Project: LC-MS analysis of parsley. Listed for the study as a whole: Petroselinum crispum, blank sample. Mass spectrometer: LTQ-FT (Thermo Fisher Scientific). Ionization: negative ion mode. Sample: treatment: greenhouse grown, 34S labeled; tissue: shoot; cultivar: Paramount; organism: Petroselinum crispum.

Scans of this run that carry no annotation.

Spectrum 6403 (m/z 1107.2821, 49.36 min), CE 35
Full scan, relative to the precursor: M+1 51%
781.3239 : 1000
1044.5264 : 547

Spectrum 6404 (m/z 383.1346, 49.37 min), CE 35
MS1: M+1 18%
164.1224 : 237
179.0809 : 1000

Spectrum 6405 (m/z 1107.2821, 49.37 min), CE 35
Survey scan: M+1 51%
927.6036 : 1000

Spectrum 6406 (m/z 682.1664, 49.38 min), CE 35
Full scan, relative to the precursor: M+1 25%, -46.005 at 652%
505.3488 : 44
621.3182 : 32
635.1843 : 37
637.1655 : 1000
638.2846 : 141
663.3474 : 78

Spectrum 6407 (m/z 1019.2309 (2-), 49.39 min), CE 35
707.6862 : 1000
975.6917 : 416
1001.5366 : 549

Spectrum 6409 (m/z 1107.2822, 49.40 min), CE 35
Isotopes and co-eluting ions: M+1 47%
1088.3850 : 1000

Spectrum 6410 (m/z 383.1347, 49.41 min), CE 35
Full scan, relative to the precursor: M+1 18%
164.0195 : 248
179.0221 : 1000

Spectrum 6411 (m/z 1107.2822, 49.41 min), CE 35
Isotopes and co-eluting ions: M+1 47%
978.2346 : 1000

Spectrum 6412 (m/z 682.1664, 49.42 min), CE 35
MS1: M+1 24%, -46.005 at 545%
505.3812 : 32
621.2964 : 38
636.2849 : 48
637.2790 : 1000
638.3260 : 305
649.2805 : 48
663.4704 : 71

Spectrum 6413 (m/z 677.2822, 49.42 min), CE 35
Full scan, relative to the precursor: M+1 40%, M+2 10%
520.1988 : 75
585.4258 : 57
617.1890 : 494
627.2131 : 105
645.2646 : 1000
659.2611 : 267

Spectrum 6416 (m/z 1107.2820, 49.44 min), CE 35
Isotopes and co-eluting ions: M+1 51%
418.3629 : 1000
631.2152 : 784

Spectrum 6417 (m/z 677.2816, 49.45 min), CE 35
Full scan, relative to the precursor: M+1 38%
520.2973 : 65
541.2406 : 39
585.2605 : 194
617.2626 : 665
627.3874 : 158
645.3727 : 1000
659.2615 : 260

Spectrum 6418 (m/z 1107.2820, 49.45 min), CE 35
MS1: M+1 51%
933.2859 : 1000

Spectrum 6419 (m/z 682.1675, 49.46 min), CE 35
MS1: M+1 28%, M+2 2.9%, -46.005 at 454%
505.4254 : 40
589.2452 : 33
621.3340 : 59
636.5280 : 60
637.2734 : 1000
638.2964 : 230
649.3463 : 124
663.3432 : 180

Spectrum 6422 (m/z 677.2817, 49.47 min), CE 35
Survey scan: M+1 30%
520.2414 : 77
585.2991 : 168
617.3298 : 675
627.2529 : 124
645.2882 : 1000
659.2530 : 225

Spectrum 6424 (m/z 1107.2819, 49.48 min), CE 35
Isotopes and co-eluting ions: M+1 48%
928.5096 : 542
933.5356 : 1000

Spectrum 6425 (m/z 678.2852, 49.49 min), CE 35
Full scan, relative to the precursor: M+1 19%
519.7039 : 90
521.2780 : 49
586.1205 : 188
602.2761 : 43
617.2709 : 254
618.2368 : 684
627.6779 : 106
628.3723 : 42
645.1822 : 361
646.3021 : 1000
659.3615 : 71
660.3105 : 190

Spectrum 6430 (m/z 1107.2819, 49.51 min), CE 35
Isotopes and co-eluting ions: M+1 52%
429.2881 : 1000
930.4269 : 516
1055.5388 : 612
1090.9889 : 759

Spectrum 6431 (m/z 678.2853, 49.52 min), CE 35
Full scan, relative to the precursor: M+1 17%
521.3223 : 42
542.6014 : 30
584.3138 : 41
585.1981 : 54
586.3492 : 168
617.2224 : 214
618.2449 : 632
628.2797 : 137
645.4761 : 329
646.3654 : 1000
659.4766 : 66
660.2460 : 209

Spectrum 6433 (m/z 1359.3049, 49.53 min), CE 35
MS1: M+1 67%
485.3030 : 1000
636.0223 : 368

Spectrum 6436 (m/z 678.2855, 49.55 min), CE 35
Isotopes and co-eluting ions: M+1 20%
520.2892 : 52
521.3206 : 50
584.5244 : 32
585.2081 : 102
586.3307 : 207
617.2575 : 525
618.3078 : 706
627.3437 : 109
628.3649 : 140
645.2451 : 687
646.2989 : 1000
659.2542 : 166
660.2633 : 260

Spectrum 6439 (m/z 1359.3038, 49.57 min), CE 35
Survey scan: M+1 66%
635.1517 : 612
1216.7957 : 1000

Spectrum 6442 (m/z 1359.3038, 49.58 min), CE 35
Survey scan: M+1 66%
575.0942 : 39
593.2682 : 101
635.0693 : 1000
678.3254 : 83
679.0284 : 73
1273.6318 : 35
1327.4016 : 52

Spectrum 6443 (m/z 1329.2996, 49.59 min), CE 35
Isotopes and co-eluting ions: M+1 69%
445.4679 : 49
491.1885 : 49
605.2346 : 210
606.1759 : 204
617.5775 : 119
618.5134 : 59
628.4398 : 48
645.2780 : 181
646.2507 : 173
647.2095 : 39
648.5459 : 35
660.2295 : 31
677.1022 : 1000
678.2604 : 806
678.9734 : 31
1252.4951 : 37

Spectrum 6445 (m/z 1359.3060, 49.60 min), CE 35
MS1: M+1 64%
984.3982 : 1000

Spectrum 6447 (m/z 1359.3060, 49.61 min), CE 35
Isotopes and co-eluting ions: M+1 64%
575.1868 : 136
593.2288 : 65
635.0944 : 1000
678.7977 : 115

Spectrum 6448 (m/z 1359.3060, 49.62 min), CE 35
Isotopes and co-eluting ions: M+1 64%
575.1205 : 120
576.1644 : 109
593.1619 : 146
594.2433 : 100
635.0503 : 1000
636.1890 : 965
678.7014 : 163
679.8654 : 151

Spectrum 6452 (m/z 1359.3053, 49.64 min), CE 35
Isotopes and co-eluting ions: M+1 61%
574.9382 : 92
593.3322 : 60
635.1772 : 1000
678.8483 : 84

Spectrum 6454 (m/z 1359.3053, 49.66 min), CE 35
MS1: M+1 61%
575.2295 : 108
576.2310 : 91
593.4014 : 115
594.2435 : 134
635.0616 : 1000
636.1959 : 958
678.8041 : 134
680.0042 : 69
1315.4590 : 41

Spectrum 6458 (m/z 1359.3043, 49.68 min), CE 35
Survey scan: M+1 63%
575.1108 : 121
576.2151 : 85
593.1924 : 112
594.1894 : 113
635.1412 : 1000
636.1652 : 859
678.6995 : 106
679.7975 : 106

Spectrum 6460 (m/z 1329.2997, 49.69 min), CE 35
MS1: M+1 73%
444.1580 : 88
471.2218 : 150
489.4478 : 166
490.4369 : 169
558.2471 : 110
585.3902 : 346
586.5630 : 87
605.9869 : 721
645.5389 : 322
646.4637 : 104
659.2429 : 299
660.1902 : 115
677.2627 : 744
678.3804 : 1000
842.4390 : 172
959.4744 : 93
1108.3313 : 133
1119.2917 : 110
1205.2786 : 99
1240.2776 : 155
1286.9777 : 181
1310.6088 : 109

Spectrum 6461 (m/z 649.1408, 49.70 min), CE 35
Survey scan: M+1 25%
300.0878 : 89
314.2148 : 206
351.2316 : 141
400.0503 : 99
417.2205 : 139
453.2957 : 157
461.0079 : 117
473.2909 : 1000
474.5209 : 157
487.5081 : 254
488.5388 : 169
526.2126 : 253
546.3116 : 169
587.4403 : 151
588.5842 : 177
589.3561 : 363
590.1314 : 800
607.0124 : 289
613.3665 : 173
620.4174 : 94
623.0916 : 88
631.3144 : 304

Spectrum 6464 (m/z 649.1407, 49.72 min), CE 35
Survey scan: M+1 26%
372.0925 : 53
373.4546 : 63
386.1014 : 128
436.3510 : 53
473.4781 : 1000
474.4003 : 116
487.5045 : 95
488.4176 : 98
490.1518 : 66
499.3157 : 92
517.5429 : 66
564.5384 : 70
588.4914 : 409
589.3060 : 557
590.2056 : 346
605.6395 : 160
606.4538 : 211
607.4036 : 118
608.1617 : 343
618.2220 : 93
631.4315 : 816
632.4152 : 349

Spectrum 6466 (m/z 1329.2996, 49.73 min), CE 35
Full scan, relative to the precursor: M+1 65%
489.0666 : 153
521.2066 : 86
522.3438 : 59
542.1853 : 52
593.4792 : 99
606.4845 : 232
617.4686 : 48
634.9380 : 487
636.3220 : 55
648.6923 : 52
677.3389 : 1000
678.0645 : 465
690.2214 : 105
1036.3541 : 52
1058.3225 : 67
1131.8699 : 58
1252.5333 : 97

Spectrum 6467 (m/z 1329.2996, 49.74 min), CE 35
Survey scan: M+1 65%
575.2440 : 209
605.2367 : 383
635.2984 : 1000
677.4567 : 49
678.8723 : 671
824.4348 : 84
930.4807 : 58
1166.3457 : 79
1206.2397 : 53
1254.5449 : 96
1284.3625 : 71
1311.9662 : 45

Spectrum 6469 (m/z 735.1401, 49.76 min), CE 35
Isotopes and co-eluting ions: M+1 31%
647.2102 : 1000

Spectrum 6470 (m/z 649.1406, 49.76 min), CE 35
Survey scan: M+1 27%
298.9885 : 32
473.0645 : 36
487.2913 : 37
587.6827 : 156
588.4431 : 475
589.1730 : 1000
605.5060 : 74
606.2788 : 144
607.2973 : 556
631.2070 : 73

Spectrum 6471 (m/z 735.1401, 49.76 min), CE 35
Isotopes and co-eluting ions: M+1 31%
393.9990 : 80
404.2015 : 51
417.4109 : 46
511.2773 : 56
514.9936 : 49
537.4798 : 113
539.4551 : 59
559.4005 : 301
560.3967 : 117
563.4088 : 52
564.3806 : 87
567.1683 : 67
591.2976 : 224
600.3194 : 78
604.6722 : 51
617.5178 : 69
633.4684 : 82
648.1990 : 1000
650.3039 : 279
676.3928 : 67
691.6442 : 80
717.2735 : 155

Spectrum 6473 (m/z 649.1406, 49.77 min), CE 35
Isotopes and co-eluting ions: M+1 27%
293.3105 : 73
473.3184 : 323
474.1140 : 48
487.3208 : 140
587.5020 : 124
588.3373 : 161
589.2321 : 211
590.2880 : 1000
605.3611 : 46
606.3420 : 135
607.2202 : 111
608.2659 : 481
614.4464 : 35
631.2547 : 286
632.3011 : 138

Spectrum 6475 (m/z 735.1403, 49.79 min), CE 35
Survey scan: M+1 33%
647.1637 : 1000

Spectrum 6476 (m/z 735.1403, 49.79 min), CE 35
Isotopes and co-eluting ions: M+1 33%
647.3619 : 537
648.1497 : 1000

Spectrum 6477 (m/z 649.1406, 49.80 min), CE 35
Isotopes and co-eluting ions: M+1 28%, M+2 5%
587.2777 : 89
588.3646 : 297
589.2284 : 1000
606.3508 : 127
607.2293 : 432

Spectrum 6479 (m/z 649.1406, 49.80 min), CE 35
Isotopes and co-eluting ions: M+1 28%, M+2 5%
473.3698 : 42
474.3856 : 45
588.2372 : 130
589.4411 : 359
590.2495 : 1000
607.2003 : 111
608.2906 : 587
632.2866 : 69

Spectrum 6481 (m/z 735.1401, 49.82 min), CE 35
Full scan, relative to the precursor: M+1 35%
647.1446 : 1000

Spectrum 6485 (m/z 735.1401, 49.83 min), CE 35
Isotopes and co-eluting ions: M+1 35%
647.2367 : 118
648.5263 : 181
649.1775 : 1000

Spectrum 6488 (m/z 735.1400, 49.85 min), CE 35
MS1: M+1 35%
647.1493 : 113
648.2527 : 122
649.1612 : 1000

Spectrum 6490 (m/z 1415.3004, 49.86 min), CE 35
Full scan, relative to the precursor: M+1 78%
547.3351 : 405
1104.5519 : 674
1247.3434 : 703
1369.6814 : 921
1370.7345 : 1000

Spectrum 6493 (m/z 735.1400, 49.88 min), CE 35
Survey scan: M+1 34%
647.1851 : 115
648.5095 : 289
649.1473 : 1000

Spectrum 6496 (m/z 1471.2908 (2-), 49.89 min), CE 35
835.4288 : 1000
1451.8429 : 676

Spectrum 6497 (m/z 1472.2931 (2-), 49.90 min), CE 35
587.0758 : 328
605.1737 : 133
647.1161 : 1000
734.8608 : 328

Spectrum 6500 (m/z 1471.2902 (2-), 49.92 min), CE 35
1426.2927 : 1000

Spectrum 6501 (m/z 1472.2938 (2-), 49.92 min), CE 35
587.2635 : 488
605.2299 : 127
647.0701 : 1000
690.7758 : 32
734.2066 : 47
734.8567 : 229

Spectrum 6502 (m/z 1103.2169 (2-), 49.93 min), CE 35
487.4344 : 572
525.7465 : 168
551.1963 : 388
593.4183 : 331
605.0829 : 602
606.1062 : 209
713.0068 : 951
765.1677 : 267
773.1396 : 552
875.3839 : 269
893.0557 : 270
903.7874 : 229
927.0800 : 536
940.9752 : 742
941.6339 : 1000
950.8546 : 306
959.4677 : 371
1043.2531 : 188
1059.5195 : 189
1073.5618 : 312
1085.4001 : 188
1086.7834 : 735

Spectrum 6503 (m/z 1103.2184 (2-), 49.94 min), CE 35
361.4012 : 569
457.1348 : 152
601.4263 : 1000
703.5757 : 618
716.7266 : 318
804.7362 : 139
888.2135 : 169
925.7236 : 236
927.7522 : 321
971.0249 : 219
978.7339 : 733
1001.9637 : 463
1014.6639 : 350
1015.5365 : 252
1026.5510 : 364
1059.2971 : 219
1085.5851 : 744

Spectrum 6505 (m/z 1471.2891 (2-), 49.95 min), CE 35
648.5809 : 1000

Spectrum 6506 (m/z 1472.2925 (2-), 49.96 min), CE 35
545.2954 : 41
587.0887 : 434
605.1554 : 108
647.1379 : 1000
690.8584 : 48
734.8691 : 213
1426.5837 : 33

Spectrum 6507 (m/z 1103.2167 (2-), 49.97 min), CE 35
605.1227 : 1000
611.6271 : 457
648.9531 : 168
723.3942 : 222
927.6025 : 487
941.6649 : 222
957.5116 : 231
971.3232 : 369
1001.3005 : 155
1041.4730 : 232
1042.9336 : 193
1059.5186 : 450

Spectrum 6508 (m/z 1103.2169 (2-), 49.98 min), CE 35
539.3912 : 726
557.3736 : 151
599.2229 : 317
729.2690 : 188
904.4008 : 479
925.4011 : 806
926.5507 : 261
927.5149 : 1000
934.3109 : 246
943.3556 : 281
965.2953 : 280
978.2021 : 669
981.8450 : 262
1044.6724 : 410
1059.4567 : 391
1072.0447 : 373
1085.5575 : 504

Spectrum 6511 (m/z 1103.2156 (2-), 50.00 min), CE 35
595.0316 : 336
605.3020 : 1000
649.2161 : 463
656.9866 : 148
806.6809 : 206
923.6597 : 599
941.4266 : 885
959.4723 : 133
979.1842 : 365
1036.3014 : 346
1059.3052 : 309
1066.1248 : 191
1073.4883 : 191

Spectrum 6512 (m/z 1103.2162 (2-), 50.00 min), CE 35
417.2897 : 117
587.3877 : 167
752.5625 : 180
905.5684 : 261
923.7014 : 282
940.2778 : 155
941.3759 : 1000
978.5988 : 257
979.4332 : 660
1016.1135 : 104
1024.8755 : 722
1041.2115 : 129
1059.2538 : 384
1073.7701 : 91
1084.4980 : 312
1692.6295 : 684

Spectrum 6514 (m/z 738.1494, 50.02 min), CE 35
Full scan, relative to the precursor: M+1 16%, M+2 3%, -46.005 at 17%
561.4544 : 46
648.1269 : 193
649.2381 : 177
650.1988 : 1000
719.4589 : 32

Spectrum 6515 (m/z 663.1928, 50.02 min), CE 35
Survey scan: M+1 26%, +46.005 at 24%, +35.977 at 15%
545.1636 : 223
563.3183 : 61
605.3046 : 89
619.2424 : 1000
621.3012 : 30
645.1675 : 468

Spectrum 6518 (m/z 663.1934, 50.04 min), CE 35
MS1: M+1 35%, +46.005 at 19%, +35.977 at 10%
545.1750 : 144
563.2297 : 88
605.2326 : 85
619.2290 : 1000
645.2050 : 419
